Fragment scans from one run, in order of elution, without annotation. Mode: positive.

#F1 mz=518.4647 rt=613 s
473.318, 999 | 451.374, 946 | 361.192, 802 | 305.126, 528 | 474.318, 446 | 270.312, 332 | 362.192, 315 | 306.139, 303 | 354.245, 242 | 468.442, 237 | 249.065, 209 | 515.525, 201 | 412.697, 197 | 454.396, 192 | 512.126, 192 | 475.318, 184 | 211.236, 180 | 285.051, 176

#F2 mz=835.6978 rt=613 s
769.485, 999 | 770.491, 548 | 833.540, 481 | 497.314, 291 | 832.516, 271 | 226.945, 221 | 413.262, 221 | 313.271, 206 | 491.253, 176 | 791.469, 173 | 746.477, 171 | 184.038, 124 | 619.348, 124 | 414.267, 119 | 177.123, 110 | 119.085, 108 | 561.873, 108 | 275.202, 104

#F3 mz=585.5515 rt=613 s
582.405, 999 | 567.437, 587 | 582.902, 555 | 333.242, 510 | 259.204, 415 | 583.409, 405 | 307.226, 389 | 335.262, 370 | 121.102, 306 | 123.115, 300 | 493.409, 297 | 109.099, 278 | 173.133, 274 | 149.129, 255 | 199.149, 252 | 135.117, 249 | 215.177, 249 | 317.247, 242

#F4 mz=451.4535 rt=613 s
413.271, 999 | 393.223, 292 | 128.144, 283 | 173.008, 283 | 329.673, 253 | 451.452, 249 | 381.314, 234 | 306.869, 219 | 371.162, 214 | 207.143, 205 | 201.070, 195 | 449.197, 195 | 125.094, 190 | 171.115, 180 | 448.358, 180 | 317.176, 171 | 435.328, 171 | 448.277, 161

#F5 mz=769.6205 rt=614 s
491.261, 999 | 519.291, 469 | 492.263, 358 | 520.293, 202 | 307.224, 117 | 493.260, 92 | 497.303, 67 | 335.253, 57 | 469.276, 56 | 587.465, 54 | 203.054, 51 | 243.079, 51 | 185.044, 49 | 605.472, 49 | 767.519, 48 | 109.100, 47 | 607.428, 47 | 521.295, 43

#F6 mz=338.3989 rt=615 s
321.314, 999 | 303.299, 493 | 111.084, 440 | 282.275, 373 | 95.085, 369 | 128.105, 364 | 125.092, 346 | 97.100, 315 | 198.189, 311 | 177.160, 298 | 237.254, 298 | 322.310, 293 | 184.165, 284 | 149.132, 271 | 111.116, 253 | 151.145, 244 | 172.173, 240 | 109.130, 227

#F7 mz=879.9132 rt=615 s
451.374, 999 | 452.377, 371 | 453.381, 134 | 877.588, 44 | 814.570, 37 | 713.402, 36 | 877.456, 35 | 815.529, 32 | 721.604, 28 | 875.539, 28 | 305.041, 27 | 454.389, 26 | 252.172, 26 | 868.557, 25 | 412.745, 25 | 359.224, 24 | 494.562, 24 | 553.188, 24

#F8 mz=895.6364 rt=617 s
655.266, 999 | 877.480, 910 | 583.245, 857 | 808.391, 732 | 763.504, 601 | 807.398, 595 | 286.977, 571 | 878.467, 517 | 809.400, 488 | 798.384, 446 | 656.279, 422 | 288.999, 416 | 697.312, 369 | 181.963, 345 | 683.299, 345 | 253.004, 333 | 621.215, 333 | 396.270, 327

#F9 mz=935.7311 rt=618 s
933.558, 999 | 226.954, 732 | 683.354, 527 | 805.410, 485 | 769.475, 478 | 659.361, 450 | 891.442, 401 | 233.063, 380 | 931.575, 380 | 773.531, 373 | 764.505, 359 | 739.538, 352 | 869.572, 352 | 211.082, 345 | 396.965, 345 | 417.371, 345 | 430.907, 345 | 439.289, 345

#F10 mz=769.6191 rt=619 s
767.526, 999 | 491.256, 828 | 226.950, 404 | 519.292, 352 | 498.898, 315 | 469.275, 308 | 158.962, 243 | 765.523, 243 | 492.265, 207 | 159.113, 205 | 767.408, 205 | 470.267, 200 | 313.272, 181 | 539.318, 154 | 198.129, 144 | 175.126, 140 | 125.098, 130 | 95.086, 128

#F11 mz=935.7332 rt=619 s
933.553, 999 | 655.336, 435 | 657.345, 367 | 313.274, 280 | 365.110, 264 | 932.698, 242 | 226.953, 238 | 879.502, 232 | 659.365, 225 | 677.315, 213 | 892.457, 213 | 891.438, 203 | 591.495, 190 | 656.340, 180 | 681.345, 180 | 243.103, 177 | 405.191, 177 | 519.289, 177

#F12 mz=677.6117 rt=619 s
561.258, 999 | 135.005, 847 | 365.222, 847 | 445.316, 834 | 601.320, 796 | 334.121, 759 | 297.223, 733 | 455.239, 708 | 507.415, 708 | 465.358, 670 | 164.107, 632 | 675.336, 632 | 675.477, 632 | 507.278, 620 | 580.310, 620 | 290.173, 607 | 543.226, 607 | 628.596, 607

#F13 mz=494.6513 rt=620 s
226.951, 999 | 242.281, 970 | 492.551, 875 | 270.315, 789 | 158.965, 761 | 205.025, 590 | 135.121, 561 | 163.112, 542 | 357.134, 533 | 491.367, 504 | 157.099, 495 | 335.149, 476 | 304.072, 466 | 293.897, 457 | 408.796, 447 | 489.881, 438 | 236.056, 409 | 318.790, 409

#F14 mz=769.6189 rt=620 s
767.527, 999 | 766.525, 397 | 519.298, 385 | 491.262, 322 | 566.893, 307 | 226.950, 295 | 313.264, 280 | 765.534, 271 | 158.963, 239 | 498.898, 233 | 767.602, 233 | 587.461, 230 | 294.946, 218 | 469.279, 215 | 285.242, 194 | 605.479, 191 | 320.227, 179 | 470.276, 179

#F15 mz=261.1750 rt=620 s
259.278, 999 | 109.092, 557 | 188.973, 421 | 259.118, 421 | 259.144, 400 | 216.131, 368

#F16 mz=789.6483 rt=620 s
655.398, 999 | 785.533, 772 | 314.268, 588 | 786.571, 553 | 495.287, 489 | 469.257, 475 | 145.054, 460 | 786.509, 446 | 787.427, 439 | 787.604, 439 | 313.276, 425 | 498.313, 425 | 656.409, 425 | 410.476, 411 | 686.515, 404 | 471.297, 382 | 213.120, 368 | 788.029, 368

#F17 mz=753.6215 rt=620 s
709.493, 999 | 590.485, 951 | 372.232, 903 | 527.192, 886 | 751.520, 886 | 706.528, 870 | 555.223, 854 | 710.505, 822 | 739.447, 822 | 315.183, 806 | 503.515, 806 | 735.516, 789 | 163.114, 773 | 685.408, 773 | 137.129, 741 | 159.113, 725 | 175.110, 725 | 226.951, 725

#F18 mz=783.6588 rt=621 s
653.386, 999 | 654.391, 188 | 655.387, 158 | 469.277, 110 | 681.417, 58 | 426.175, 53 | 583.353, 51 | 765.517, 48 | 226.950, 45 | 447.298, 43 | 425.178, 42 | 286.249, 39 | 305.208, 35 | 497.306, 35 | 430.904, 32 | 682.425, 31 | 625.395, 31 | 470.274, 29

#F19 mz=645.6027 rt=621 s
643.454, 999 | 109.028, 589 | 142.064, 569 | 361.086, 530 | 587.470, 520 | 252.017, 510 | 350.281, 500 | 476.930, 489 | 642.422, 489 | 611.928, 479 | 612.416, 479 | 286.733, 469 | 485.276, 460 | 479.215, 440 | 643.353, 440 | 333.198, 420 | 621.199, 420 | 628.302, 420

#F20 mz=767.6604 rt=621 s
469.279, 999 | 765.518, 789 | 226.950, 565 | 566.884, 556 | 763.494, 478 | 470.272, 394 | 319.220, 390 | 539.315, 333 | 587.468, 311 | 119.890, 289 | 318.041, 285 | 430.913, 272 | 442.264, 245 | 194.099, 241 | 447.048, 241 | 497.309, 241 | 540.328, 241 | 313.266, 237

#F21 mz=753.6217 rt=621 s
753.620, 999 | 751.514, 849 | 279.177, 699 | 749.453, 687 | 265.257, 675 | 579.049, 675 | 135.119, 637 | 477.256, 637 | 697.359, 625 | 157.111, 612 | 576.471, 612 | 276.097, 599 | 589.485, 599 | 684.426, 599 | 295.219, 575 | 547.684, 575 | 283.108, 562 | 573.484, 562

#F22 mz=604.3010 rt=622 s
489.157, 999 | 490.157, 710 | 491.154, 355 | 492.149, 266 | 602.456, 208 | 488.109, 186 | 579.194, 184 | 464.121, 147 | 493.163, 136 | 503.165, 134 | 561.176, 130 | 601.454, 130 | 502.135, 126 | 229.139, 122 | 461.224, 122 | 577.208, 120 | 490.115, 118 | 576.175, 118

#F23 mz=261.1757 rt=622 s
133.079, 999 | 259.110, 922 | 188.979, 711 | 245.146, 711

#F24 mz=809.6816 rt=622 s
807.519, 999 | 669.414, 262 | 226.946, 249 | 541.306, 243 | 711.522, 233 | 564.458, 221 | 497.308, 217 | 565.652, 217 | 313.268, 202 | 805.522, 202 | 806.610, 195 | 201.073, 176 | 255.161, 176 | 103.037, 170 | 672.393, 170 | 185.036, 167 | 806.550, 164 | 311.288, 161

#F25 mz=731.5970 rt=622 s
454.247, 999 | 453.245, 983 | 519.291, 679 | 335.256, 671 | 718.386, 507 | 507.219, 492 | 227.011, 484 | 636.780, 445 | 494.569, 437 | 507.400, 429 | 179.107, 422 | 376.885, 406 | 517.259, 398 | 314.283, 390 | 507.529, 383 | 542.763, 383 | 313.270, 375 | 430.918, 359

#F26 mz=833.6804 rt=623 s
313.271, 999 | 831.489, 612 | 226.950, 535 | 613.481, 474 | 314.282, 449 | 497.307, 438 | 703.408, 438 | 831.527, 428 | 771.508, 357 | 498.307, 347 | 577.286, 342 | 373.104, 326 | 704.408, 321 | 768.540, 321 | 604.457, 316 | 745.470, 316 | 766.525, 306 | 109.107, 301

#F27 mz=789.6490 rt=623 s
497.304, 999 | 719.477, 381 | 315.192, 287 | 226.948, 279 | 498.317, 258 | 720.476, 223 | 316.189, 215 | 533.269, 188 | 686.518, 169 | 440.875, 161 | 685.493, 161 | 787.626, 148 | 161.130, 142 | 301.182, 142 | 413.230, 140 | 787.578, 140 | 317.189, 134 | 329.084, 134

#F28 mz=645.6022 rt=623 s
643.457, 999 | 611.938, 545 | 642.419, 515 | 322.239, 416 | 194.082, 409 | 643.184, 393 | 612.421, 386 | 575.860, 378 | 413.169, 348 | 258.142, 333 | 433.249, 326 | 133.109, 318 | 374.870, 310 | 557.378, 310 | 579.485, 310 | 604.204, 310 | 435.310, 303 | 375.191, 295

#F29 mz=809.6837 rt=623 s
807.520, 999 | 333.201, 838 | 721.453, 622 | 805.528, 533 | 470.284, 521 | 541.306, 509 | 806.545, 401 | 632.489, 395 | 631.490, 383 | 722.458, 383 | 511.284, 377 | 581.342, 365 | 525.114, 359 | 373.113, 353 | 226.944, 341 | 278.217, 323 | 466.522, 323 | 339.281, 317

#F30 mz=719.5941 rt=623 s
441.243, 999 | 519.290, 622 | 257.203, 394 | 203.050, 328 | 442.251, 288 | 243.085, 257 | 173.128, 245 | 165.159, 203 | 389.134, 160 | 117.056, 151 | 430.916, 148 | 121.098, 143 | 158.965, 140 | 561.443, 140 | 717.350, 137 | 285.212, 131 | 291.242, 131 | 226.944, 128

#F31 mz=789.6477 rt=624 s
497.304, 999 | 719.464, 465 | 720.469, 341 | 533.268, 312 | 534.275, 218 | 315.189, 203 | 721.474, 189 | 787.043, 157 | 313.268, 145 | 498.316, 145 | 477.365, 119 | 787.447, 104 | 175.145, 102 | 724.444, 102 | 621.466, 99 | 786.552, 94 | 384.164, 92 | 784.319, 92

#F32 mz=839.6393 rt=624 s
613.479, 999 | 614.482, 293 | 375.248, 190 | 226.946, 178 | 362.926, 160 | 836.536, 159 | 313.268, 134 | 615.476, 115 | 494.559, 113 | 835.540, 112 | 837.546, 112 | 481.016, 103 | 376.265, 99 | 159.199, 96 | 175.110, 94 | 245.127, 92 | 512.382, 91 | 305.020, 85

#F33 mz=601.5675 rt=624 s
489.155, 999 | 491.150, 744 | 599.878, 588 | 534.254, 568 | 598.893, 568 | 488.110, 548 | 243.165, 509 | 134.098, 480 | 474.101, 480 | 495.766, 480 | 579.203, 480 | 217.151, 470 | 275.205, 470 | 535.301, 460 | 580.784, 441 | 585.171, 441 | 520.436, 431 | 560.514, 431

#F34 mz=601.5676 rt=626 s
598.390, 999 | 599.413, 866 | 226.949, 839 | 227.966, 693 | 568.363, 693 | 487.089, 666 | 413.162, 639 | 356.845, 626 | 426.327, 626 | 185.106, 612 | 320.862, 599 | 534.289, 599 | 253.068, 586 | 362.154, 573 | 382.831, 573 | 395.903, 573 | 159.116, 559 | 297.206, 559

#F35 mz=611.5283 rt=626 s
115.078, 999 | 226.955, 930 | 178.096, 844 | 253.213, 844 | 231.195, 810 | 578.418, 810 | 498.371, 775 | 547.316, 775 | 171.065, 758 | 202.164, 758 | 336.925, 741 | 515.455, 741 | 231.132, 689 | 326.202, 689 | 608.306, 689 | 153.126, 672 | 442.431, 672 | 607.895, 672

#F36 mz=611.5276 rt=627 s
609.332, 999 | 606.580, 956 | 541.800, 811 | 268.968, 739 | 569.446, 739 | 325.190, 724 | 527.800, 724 | 559.154, 709 | 609.230, 709 | 243.175, 666 | 312.258, 666 | 252.887, 652 | 272.196, 652 | 608.929, 652 | 604.377, 637 | 184.209, 623 | 411.178, 623 | 600.430, 593

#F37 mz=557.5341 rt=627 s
509.543, 999 | 265.092, 688 | 419.387, 644 | 226.954, 622 | 554.848, 611 | 541.568, 544 | 421.231, 522 | 325.998, 511 | 233.109, 489 | 421.880, 489 | 487.226, 489 | 554.381, 489 | 288.918, 478 | 485.233, 478 | 265.961, 466 | 440.224, 466 | 524.349, 466 | 511.564, 455

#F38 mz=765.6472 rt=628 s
469.407, 999 | 763.707, 740 | 313.358, 715 | 537.452, 715 | 320.316, 610 | 605.643, 524 | 471.413, 512 | 538.450, 456 | 319.308, 450 | 761.788, 432 | 603.671, 419 | 285.320, 388 | 499.038, 388 | 762.704, 382 | 227.012, 358 | 762.903, 358 | 426.120, 352 | 189.144, 333

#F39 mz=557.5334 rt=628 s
557.534, 999 | 554.540, 715 | 553.998, 656 | 469.331, 539 | 554.045, 539 | 548.433, 500 | 159.006, 490 | 440.367, 490 | 359.290, 480 | 509.690, 480 | 105.094, 451 | 417.219, 451 | 266.038, 441 | 420.988, 431 | 460.524, 431 | 510.697, 421 | 222.924, 402 | 395.261, 402

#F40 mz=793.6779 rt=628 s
469.404, 999 | 565.493, 700 | 791.774, 639 | 789.728, 598 | 791.733, 477 | 790.736, 390 | 566.485, 375 | 779.739, 360 | 470.399, 350 | 104.137, 299 | 508.693, 274 | 517.415, 269 | 174.988, 264 | 229.215, 259 | 567.496, 253 | 660.571, 253 | 346.885, 243 | 187.200, 238

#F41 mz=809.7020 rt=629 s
807.746, 999 | 806.763, 576 | 711.695, 520 | 683.615, 507 | 497.438, 430 | 300.158, 389 | 707.609, 389 | 608.573, 368 | 807.841, 368 | 341.366, 361 | 475.512, 361 | 357.072, 347 | 447.383, 347 | 598.355, 333 | 252.942, 326 | 603.707, 326 | 732.195, 326 | 244.013, 319

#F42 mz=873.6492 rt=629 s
613.649, 999 | 839.722, 747 | 840.727, 678 | 855.721, 605 | 227.012, 564 | 375.359, 394 | 871.775, 386 | 629.652, 341 | 807.761, 292 | 249.069, 272 | 373.335, 260 | 614.653, 260 | 269.206, 256 | 755.589, 244 | 363.028, 240 | 317.305, 227 | 583.413, 223 | 530.542, 219

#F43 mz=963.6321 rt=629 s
961.848, 999 | 917.722, 179 | 681.527, 123 | 345.114, 115 | 639.427, 102 | 385.133, 95 | 346.113, 94 | 227.010, 87 | 895.726, 79 | 897.885, 74 | 919.719, 74 | 807.606, 73 | 683.547, 68 | 201.188, 66 | 765.732, 65 | 754.427, 62 | 918.726, 60 | 944.780, 58

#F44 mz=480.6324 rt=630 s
127.111, 999 | 169.215, 928 | 262.252, 928 | 87.056, 892 | 349.393, 839 | 277.290, 803 | 406.780, 803 | 189.153, 714 | 292.823, 714 | 393.386, 678 | 287.284, 660 | 290.220, 660 | 360.244, 660 | 395.379, 660 | 479.020, 660 | 153.127, 625 | 385.440, 625 | 416.100, 625

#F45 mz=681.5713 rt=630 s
678.867, 999 | 677.877, 622 | 679.881, 516 | 398.468, 458 | 186.191, 426 | 634.620, 426 | 442.719, 377 | 300.313, 368 | 191.203, 360 | 329.372, 360 | 637.799, 360 | 264.996, 344 | 493.841, 344 | 504.877, 336 | 217.037, 328 | 520.654, 328 | 619.085, 328 | 626.881, 328

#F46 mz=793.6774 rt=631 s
517.560, 999 | 469.532, 884 | 791.967, 776 | 789.955, 607 | 625.793, 523 | 537.597, 453 | 520.590, 407 | 525.706, 392 | 127.111, 369 | 749.920, 369 | 300.365, 361 | 321.037, 361 | 254.020, 346 | 305.138, 346 | 613.812, 346 | 582.596, 338 | 594.136, 338 | 639.766, 338

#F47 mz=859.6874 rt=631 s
795.719, 999 | 631.508, 993 | 632.516, 582 | 629.647, 512 | 815.739, 424 | 837.697, 417 | 659.529, 405 | 856.926, 392 | 857.740, 392 | 697.680, 379 | 615.665, 367 | 827.698, 360 | 297.183, 354 | 793.756, 354 | 297.327, 348 | 227.019, 341 | 341.300, 341 | 392.351, 335

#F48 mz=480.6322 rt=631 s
461.397, 999 | 458.426, 955 | 166.136, 867 | 441.421, 837 | 172.172, 735 | 320.178, 661 | 238.212, 646 | 275.239, 646 | 438.453, 646 | 188.108, 632 | 159.160, 602 | 309.338, 573 | 435.013, 573 | 281.332, 529

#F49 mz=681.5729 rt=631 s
678.690, 999 | 677.678, 742 | 227.008, 528 | 678.637, 450 | 235.230, 442 | 252.948, 421 | 668.875, 400 | 573.559, 385 | 407.407, 371 | 517.526, 371 | 629.027, 364 | 239.193, 357 | 617.662, 328 | 396.291, 321 | 264.936, 314 | 303.186, 314 | 550.416, 314 | 210.081, 307

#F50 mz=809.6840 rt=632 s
721.651, 999 | 722.653, 554 | 497.444, 548 | 791.750, 296 | 313.358, 200 | 569.484, 181 | 227.014, 176 | 679.632, 171 | 807.748, 164 | 723.652, 162 | 570.492, 160 | 301.174, 152 | 360.205, 150 | 679.588, 143 | 401.252, 139 | 385.288, 136 | 314.373, 134 | 724.654, 132

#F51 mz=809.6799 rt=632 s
721.653, 999 | 497.447, 437 | 569.486, 297 | 301.170, 261 | 791.746, 239 | 722.653, 218 | 498.443, 199 | 723.657, 182 | 792.744, 171 | 373.212, 148 | 693.646, 145 | 709.638, 142 | 371.273, 137 | 315.196, 129 | 640.590, 126 | 423.386, 119 | 570.488, 106 | 583.510, 106

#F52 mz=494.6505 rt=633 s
492.685, 999 | 227.014, 786 | 363.022, 588 | 453.910, 453 | 360.276, 439 | 159.011, 397 | 265.004, 383 | 492.507, 383 | 459.069, 375 | 463.404, 361 | 172.914, 354 | 430.504, 354 | 424.338, 347 | 395.262, 312 | 106.035, 305 | 87.993, 297 | 395.341, 297 | 492.348, 297

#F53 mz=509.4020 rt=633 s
507.471, 999 | 507.544, 714 | 306.985, 389 | 142.976, 310 | 340.741, 300 | 227.011, 285 | 454.887, 261 | 311.122, 246 | 302.068, 241 | 441.425, 236 | 507.712, 236 | 130.905, 217 | 285.324, 212 | 383.257, 212 | 99.000, 202 | 152.121, 202 | 491.796, 202 | 461.349, 197

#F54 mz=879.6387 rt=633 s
877.713, 999 | 809.762, 547 | 831.744, 517 | 810.761, 431 | 553.456, 410 | 583.417, 402 | 584.416, 284 | 554.455, 241 | 721.642, 239 | 832.753, 204 | 301.292, 200 | 339.283, 196 | 584.454, 188 | 621.403, 159 | 623.419, 155 | 811.795, 153 | 497.448, 151 | 385.288, 149

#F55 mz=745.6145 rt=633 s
467.389, 999 | 519.433, 918 | 563.629, 764 | 468.391, 731 | 257.172, 707 | 285.326, 601 | 493.419, 560 | 745.625, 528 | 109.129, 495 | 743.672, 463 | 353.373, 455 | 564.617, 447 | 193.181, 439 | 165.170, 422 | 337.384, 422 | 681.655, 422 | 582.651, 406 | 168.938, 398

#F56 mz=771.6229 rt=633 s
769.700, 999 | 491.393, 236 | 313.361, 132 | 467.501, 130 | 519.443, 100 | 589.640, 80 | 227.012, 78 | 508.552, 66 | 229.206, 65 | 351.343, 65 | 768.768, 49 | 507.543, 48 | 767.746, 48 | 127.071, 41 | 469.398, 40 | 590.652, 40 | 307.314, 39 | 314.362, 39

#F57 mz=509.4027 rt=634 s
507.608, 999 | 507.687, 790 | 439.390, 378 | 171.160, 281 | 307.067, 267 | 384.280, 262 | 400.948, 257 | 143.017, 242 | 425.068, 228 | 111.104, 223 | 492.824, 213 | 506.742, 204 | 506.842, 204 | 460.507, 194 | 500.396, 194 | 441.116, 189 | 259.259, 184

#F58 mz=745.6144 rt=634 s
468.522, 999 | 519.580, 761 | 467.533, 675 | 744.016, 483 | 563.775, 470 | 564.777, 417 | 493.547, 404 | 196.154, 377 | 698.894, 371 | 230.220, 344 | 510.749, 338 | 522.900, 338 | 331.409, 331 | 216.213, 324 | 520.620, 318 | 227.074, 311 | 520.580, 311 | 542.118, 311

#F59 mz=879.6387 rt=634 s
877.958, 999 | 809.994, 769 | 810.998, 541 | 553.605, 402 | 721.851, 397 | 831.985, 363 | 583.575, 344 | 832.984, 314 | 497.587, 273 | 535.577, 266 | 791.965, 210 | 576.599, 195 | 878.130, 183 | 498.572, 180 | 584.585, 176 | 709.841, 174 | 537.610, 165 | 679.823, 161

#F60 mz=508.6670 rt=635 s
143.019, 999 | 230.162, 921 | 505.661, 797 | 247.275, 640 | 259.262, 640 | 316.979, 584 | 187.194, 572 | 371.360, 572 | 212.152, 561 | 241.060, 528 | 437.457, 528 | 233.143, 505 | 287.854, 505 | 453.909, 505 | 449.108, 494 | 183.096, 483 | 415.008, 471 | 439.190, 471

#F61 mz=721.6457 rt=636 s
719.870, 999 | 469.544, 372 | 184.992, 300 | 692.351, 289 | 427.488, 283 | 607.789, 283 | 304.352, 277 | 494.508, 277 | 617.757, 272 | 719.939, 272 | 217.045, 266 | 685.826, 266 | 586.792, 261 | 315.372, 255 | 548.542, 250 | 305.381, 244 | 615.810, 244 | 230.165, 239

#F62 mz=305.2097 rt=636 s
303.273, 999 | 190.027, 652 | 247.012, 565 | 182.115, 507

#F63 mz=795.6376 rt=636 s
793.982, 999 | 497.579, 340 | 538.602, 173 | 195.109, 142 | 664.787, 105 | 537.605, 101 | 227.077, 91 | 791.951, 91 | 792.965, 89 | 692.912, 87 | 793.113, 86 | 661.155, 72 | 163.002, 71 | 493.561, 71 | 265.252, 70 | 363.123, 70 | 368.397, 70 | 497.670, 70

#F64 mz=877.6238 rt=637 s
583.576, 999 | 809.987, 477 | 584.582, 425 | 745.893, 409 | 839.952, 370 | 840.940, 317 | 721.836, 299 | 810.994, 244 | 519.664, 236 | 553.610, 233 | 614.816, 233 | 831.985, 220 | 655.846, 202 | 227.071, 194 | 539.771, 184 | 615.828, 173 | 746.904, 168 | 840.982, 168

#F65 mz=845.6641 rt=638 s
543.592, 999 | 131.157, 389 | 691.810, 342 | 469.537, 337 | 653.747, 316 | 544.602, 272 | 522.872, 259 | 281.222, 255 | 801.991, 255 | 301.262, 234 | 477.425, 229 | 107.147, 225 | 433.498, 221 | 499.194, 203 | 814.927, 203 | 441.509, 199 | 605.651, 199 | 383.300, 195

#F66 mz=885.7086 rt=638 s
631.682, 999 | 723.899, 606 | 227.081, 453 | 632.676, 423 | 658.719, 344 | 466.791, 339 | 884.038, 300 | 201.187, 290 | 317.366, 286 | 883.980, 271 | 494.881, 266 | 707.774, 266 | 411.431, 256 | 728.960, 256 | 843.894, 251 | 482.822, 241 | 181.146, 236 | 266.112, 236

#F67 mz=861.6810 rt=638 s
793.986, 999 | 794.988, 489 | 815.978, 293 | 497.585, 176 | 795.987, 98 | 522.888, 95 | 537.598, 93 | 860.025, 81 | 299.243, 74 | 796.995, 68 | 816.977, 68 | 860.145, 61 | 555.613, 56 | 577.620, 55 | 341.395, 54 | 639.846, 54 | 797.989, 50 | 247.191, 46

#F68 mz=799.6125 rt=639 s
795.992, 999 | 796.998, 366 | 253.016, 132 | 797.992, 120 | 195.112, 113 | 373.315, 106 | 301.248, 97 | 498.591, 95 | 227.080, 94 | 797.902, 85 | 383.399, 84 | 794.987, 80 | 673.754, 75 | 497.582, 74 | 499.588, 74 | 158.196, 73 | 349.424, 73 | 500.585, 73

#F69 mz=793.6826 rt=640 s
497.586, 999 | 537.601, 375 | 498.589, 307 | 538.602, 208 | 791.970, 94 | 499.598, 62 | 243.214, 58 | 539.605, 42 | 301.254, 36

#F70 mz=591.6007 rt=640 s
589.767, 999 | 573.808, 673 | 574.805, 331 | 525.577, 321 | 389.069, 292 | 101.137, 287 | 143.015, 277 | 145.183, 257 | 203.257, 257 | 117.143, 247 | 222.280, 247 | 495.666, 237 | 588.666, 237 | 191.242, 232 | 526.137, 232 | 127.122, 218 | 150.105, 218 | 383.403, 218

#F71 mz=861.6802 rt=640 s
793.984, 999 | 794.989, 656 | 860.017, 218 | 795.994, 163 | 441.543, 147 | 522.887, 131 | 537.602, 115 | 815.977, 105 | 497.581, 88 | 299.239, 76 | 498.589, 71 | 639.852, 63 | 816.975, 63 | 635.808, 53 | 796.993, 53 | 860.171, 50 | 321.033, 48 | 343.413, 48

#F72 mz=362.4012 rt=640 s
227.075, 999 | 159.050, 857 | 250.183, 484 | 319.370, 474 | 272.269, 444 | 310.299, 434 | 344.281, 434 | 160.052, 424 | 305.330, 394 | 198.195, 383 | 137.171, 373 | 273.778, 373 | 354.116, 353

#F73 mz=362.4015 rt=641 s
227.076, 999 | 159.050, 438 | 134.004, 155 | 244.236, 123 | 106.867, 112 | 360.418, 112 | 249.293, 110 | 119.151, 104 | 219.124, 104 | 343.018, 99 | 130.059, 96 | 160.052, 96 | 249.255, 93

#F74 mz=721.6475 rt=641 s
718.947, 999 | 719.880, 760 | 547.756, 645 | 405.140, 504 | 156.170, 468 | 307.340, 468 | 481.825, 459 | 470.544, 451 | 656.719, 451 | 121.128, 433 | 630.930, 433 | 704.003, 433 | 519.124, 424 | 227.107, 415 | 466.795, 415 | 465.439, 407 | 718.884, 407 | 569.211, 398

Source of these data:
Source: Cyanobacteria
MS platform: maXis
Preparation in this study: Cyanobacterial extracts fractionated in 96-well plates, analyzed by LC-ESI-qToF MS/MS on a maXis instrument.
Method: LC-ESI-qToF MS/MS, maXis
Title: Cyanobacteria
